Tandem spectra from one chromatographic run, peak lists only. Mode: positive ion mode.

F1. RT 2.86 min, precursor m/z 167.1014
{"peaks": [[84.9581, 1.000], [126.0958, 0.841], [143.9900, 0.795], [162.0009, 0.955]]}

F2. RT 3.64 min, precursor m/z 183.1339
{"peaks": [[97.9695, 0.059], [123.0825, 0.068], [124.0725, 0.111], [141.9550, 0.082], [147.0813, 0.139], [159.9716, 0.087], [165.0948, 0.269], [175.0233, 0.067], [183.1348, 1.000]]}

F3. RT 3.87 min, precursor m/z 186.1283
{"peaks": [[77.0049, 0.179], [107.0518, 0.177], [109.0615, 0.174], [127.0935, 0.610], [145.1057, 0.743], [163.1150, 1.000], [164.1174, 0.255], [165.0927, 0.161], [181.1256, 0.556], [182.1247, 0.169]]}

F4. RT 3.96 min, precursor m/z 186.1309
{"peaks": [[107.0571, 0.101], [127.0729, 0.104], [127.0933, 0.209], [145.1022, 0.261], [161.9669, 0.101], [163.1173, 1.000], [164.1225, 0.118], [169.0900, 0.114], [181.1228, 0.287], [186.1276, 0.470]]}

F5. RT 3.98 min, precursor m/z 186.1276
{"peaks": [[99.0613, 0.073], [121.0700, 0.053], [125.0602, 0.078], [127.0974, 0.082], [141.0887, 0.047], [145.1104, 0.100], [163.1155, 1.000], [164.1190, 0.134], [181.1266, 0.111], [186.1306, 0.701]]}

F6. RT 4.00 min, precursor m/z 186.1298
{"peaks": [[127.0947, 0.126], [135.0882, 0.074], [139.0802, 0.042], [145.1045, 0.183], [146.1049, 0.078], [163.1163, 0.706], [164.1205, 0.072], [181.1258, 0.113], [181.9512, 0.074], [186.1313, 1.000]]}

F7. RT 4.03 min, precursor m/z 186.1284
{"peaks": [[112.0798, 0.080], [127.0931, 0.127], [145.1033, 0.096], [163.1159, 0.414], [164.1102, 0.127], [169.0878, 0.101], [170.0589, 0.084], [180.0173, 0.067], [181.1283, 0.271], [186.1309, 1.000]]}

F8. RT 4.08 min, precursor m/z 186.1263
{"peaks": [[75.0288, 0.078], [127.0757, 0.074], [127.0929, 0.163], [139.1061, 0.079], [145.1033, 0.426], [163.0855, 0.070], [163.1145, 1.000], [169.1505, 0.074], [181.1228, 0.209], [182.1277, 0.074]]}

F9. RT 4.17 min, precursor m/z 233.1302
{"peaks": [[91.0539, 0.240], [105.0728, 0.099], [117.0689, 0.097], [141.0665, 0.114], [191.0839, 0.077], [192.8519, 0.077], [203.0888, 0.099], [205.0896, 0.080], [217.1439, 0.111], [233.1315, 1.000]]}

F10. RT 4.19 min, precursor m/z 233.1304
{"peaks": [[91.0542, 0.117], [100.0490, 0.039], [132.0046, 0.035], [142.0701, 0.032], [146.9984, 0.062], [162.9945, 0.039], [193.0137, 0.031], [217.1614, 0.061], [218.1097, 0.080], [233.1331, 1.000]]}

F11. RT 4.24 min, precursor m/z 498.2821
{"peaks": [[259.0910, 0.098], [306.0625, 0.101], [309.2565, 0.151], [327.2104, 0.103], [337.2364, 0.134], [355.2560, 0.245], [373.2834, 0.107], [462.2791, 0.164], [480.2795, 1.000], [496.2902, 0.109]]}

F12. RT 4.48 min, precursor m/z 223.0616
{"peaks": [[107.9645, 0.060], [115.0713, 0.061], [139.0080, 0.089], [177.0954, 0.064], [191.0023, 0.086], [205.0853, 0.086], [207.0260, 0.207], [208.0309, 0.147], [208.9998, 0.070], [223.0644, 1.000]]}

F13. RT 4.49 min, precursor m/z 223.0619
{"peaks": [[107.0807, 0.141], [191.0011, 0.289], [207.0353, 0.358], [209.0202, 0.129], [209.9429, 0.050], [223.0629, 1.000]]}

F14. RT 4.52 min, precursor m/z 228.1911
{"peaks": [[83.0867, 0.345], [93.0689, 0.332], [95.0878, 0.323], [129.0987, 0.314], [169.0869, 0.547], [175.1340, 0.336], [193.1597, 1.000], [194.1383, 0.296], [211.1740, 0.314], [212.1868, 0.296]]}

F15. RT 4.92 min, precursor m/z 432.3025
{"peaks": [[189.1640, 0.158], [211.1435, 0.182], [212.1492, 0.158], [215.1783, 0.180], [243.2014, 0.146], [279.1776, 0.158], [339.2678, 0.269], [340.2344, 0.209], [414.3011, 1.000], [415.3063, 0.731]]}

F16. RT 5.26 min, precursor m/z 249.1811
{"peaks": [[165.0849, 0.050], [171.0332, 0.042], [188.9577, 0.056], [191.0701, 0.025], [193.0754, 0.073], [207.0200, 0.055], [212.0060, 0.032], [249.1820, 1.000]]}

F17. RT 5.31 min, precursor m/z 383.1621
{"peaks": [[97.9934, 0.455], [99.0328, 0.553], [121.0597, 0.694], [123.0424, 0.776], [135.0768, 1.000], [137.0703, 0.500], [205.0866, 0.396], [253.1069, 0.828], [381.1871, 0.433], [381.2672, 0.545]]}

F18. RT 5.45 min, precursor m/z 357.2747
{"peaks": [[131.0933, 0.181], [167.1160, 0.159], [175.1504, 0.219], [189.1616, 0.146], [191.0631, 0.178], [211.0987, 0.144], [215.1798, 0.217], [245.1712, 0.154], [261.1805, 0.234], [357.2766, 1.000]]}

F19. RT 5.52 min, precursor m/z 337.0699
{"peaks": [[169.1613, 0.149], [179.0983, 0.146], [185.0134, 0.211], [195.0953, 0.189], [205.1513, 0.144], [279.8465, 0.206], [321.1998, 0.194], [327.1147, 0.138], [335.2181, 0.152], [337.0691, 1.000]]}

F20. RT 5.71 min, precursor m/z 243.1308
{"peaks": [[82.0278, 0.712], [95.0858, 1.000], [169.0893, 0.890], [171.0056, 0.329], [183.1011, 0.781], [227.2009, 0.630]]}

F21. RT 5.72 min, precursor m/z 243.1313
{"peaks": [[115.0828, 0.722], [137.0935, 0.889], [155.0782, 1.000], [172.9840, 0.944], [185.0799, 0.778], [185.9776, 0.426], [187.0322, 0.500], [187.0863, 0.926], [225.1008, 0.648], [231.0944, 0.759]]}

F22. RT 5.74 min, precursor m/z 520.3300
{"peaks": [[104.1059, 0.367], [105.1110, 0.145], [124.9995, 0.094], [166.0621, 0.215], [184.0732, 1.000], [185.0783, 0.250], [267.1304, 0.089], [293.2033, 0.126], [351.1993, 0.100], [502.3381, 0.107]]}

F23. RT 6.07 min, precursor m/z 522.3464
{"peaks": [[104.1080, 0.250], [184.0730, 0.707], [223.0991, 0.035], [254.8746, 0.037], [380.9805, 0.034], [481.3024, 0.039], [486.7966, 0.035], [501.2448, 0.038], [504.3454, 0.084], [522.3502, 1.000]]}

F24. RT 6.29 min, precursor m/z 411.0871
{"peaks": [[135.0069, 0.753], [239.1263, 0.538], [250.1736, 0.677], [299.0686, 0.554], [302.0912, 1.000], [310.2556, 0.861], [349.1640, 0.400], [363.2555, 0.461], [375.1039, 0.923], [409.2215, 0.554]]}

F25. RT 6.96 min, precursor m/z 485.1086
{"peaks": [[117.0887, 0.051], [153.0950, 0.045], [261.1027, 0.045], [277.0681, 0.069], [308.7601, 0.042], [309.0868, 0.051], [320.2317, 0.041], [357.0619, 0.044], [373.1012, 0.041], [485.1127, 1.000]]}

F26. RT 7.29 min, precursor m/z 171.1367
{"peaks": [[130.0118, 0.104], [171.1406, 1.000]]}

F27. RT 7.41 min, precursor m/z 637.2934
{"peaks": [[228.0517, 0.096], [239.0469, 0.088], [295.1066, 0.148], [337.0228, 0.663], [338.0244, 0.178], [393.0817, 0.346], [525.1794, 0.407], [581.2417, 1.000], [582.2452, 0.380], [583.2426, 0.188]]}

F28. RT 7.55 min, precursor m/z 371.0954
{"peaks": [[142.9185, 0.124], [223.9386, 0.163], [225.0810, 0.153], [268.9790, 0.206], [285.0071, 0.313], [355.0013, 0.153], [355.0706, 1.000], [357.0690, 0.380], [369.1641, 0.141], [369.2069, 0.129]]}

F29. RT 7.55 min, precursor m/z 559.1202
{"peaks": [[223.0645, 0.571], [271.9794, 1.000], [287.0013, 0.922], [296.1291, 0.948], [305.0305, 0.597], [371.0827, 0.649], [373.1013, 0.701], [395.1676, 0.571], [427.2549, 0.740], [447.1213, 0.766]]}

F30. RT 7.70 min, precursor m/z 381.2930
{"peaks": [[115.0791, 0.098], [137.0565, 0.096], [193.1178, 0.112], [224.9137, 0.096], [265.1371, 0.115], [319.2207, 0.159], [338.3355, 0.164], [339.1873, 0.090], [379.1659, 0.072], [381.2939, 1.000]]}

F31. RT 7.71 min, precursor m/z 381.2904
{"peaks": [[167.0326, 0.059], [269.1034, 0.117], [278.1144, 0.060], [289.2533, 0.065], [308.9360, 0.018], [338.3412, 0.090], [341.8847, 0.044], [381.2945, 1.000]]}

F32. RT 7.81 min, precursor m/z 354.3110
{"peaks": [[95.0185, 0.060], [113.0812, 0.133], [115.0608, 0.050], [117.0633, 0.083], [149.1033, 0.074], [267.1888, 0.050], [313.2913, 0.388], [331.2617, 0.075], [331.3030, 1.000], [332.3084, 0.367]]}

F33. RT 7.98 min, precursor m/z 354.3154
{"peaks": [[77.0052, 0.031], [103.0553, 0.048], [121.0675, 0.034], [124.0751, 0.031], [313.2968, 0.172], [314.2928, 0.051], [331.3019, 1.000], [332.3073, 0.211], [352.1805, 0.051], [354.3190, 0.913]]}

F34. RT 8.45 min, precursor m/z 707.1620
{"peaks": [[266.9971, 0.037], [267.9970, 0.037], [285.0083, 0.053], [300.0568, 0.042], [372.0992, 0.032], [373.0922, 0.049], [430.0899, 0.036], [447.1176, 0.047], [522.1430, 0.033], [707.1693, 1.000]]}

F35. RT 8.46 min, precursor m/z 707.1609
{"peaks": [[117.0915, 0.034], [223.0696, 0.038], [224.0640, 0.028], [225.0669, 0.045], [355.0741, 0.039], [371.1036, 0.030], [373.1038, 0.043], [430.0840, 0.032], [447.1239, 0.032], [707.1705, 1.000]]}

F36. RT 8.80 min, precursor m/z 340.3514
{"peaks": [[83.0493, 0.177], [128.1050, 0.202], [135.1162, 0.226], [156.1434, 0.158], [195.0283, 0.153], [199.0428, 0.177], [211.0949, 0.177], [235.1058, 0.177], [321.3094, 0.365], [338.3466, 1.000]]}

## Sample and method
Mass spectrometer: maXis
Study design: Mice with atopic dermatitis model samples grouped G1 to G4 were analysed by LC-MS, alongside cultures of Staphylococcus aureus SA113 extracted with different solvents. Blanks and a standard mix were run for quality control.
Run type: blank
Data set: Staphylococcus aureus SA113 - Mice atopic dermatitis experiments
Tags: atopic dermatitis, Staphylococcus aureus
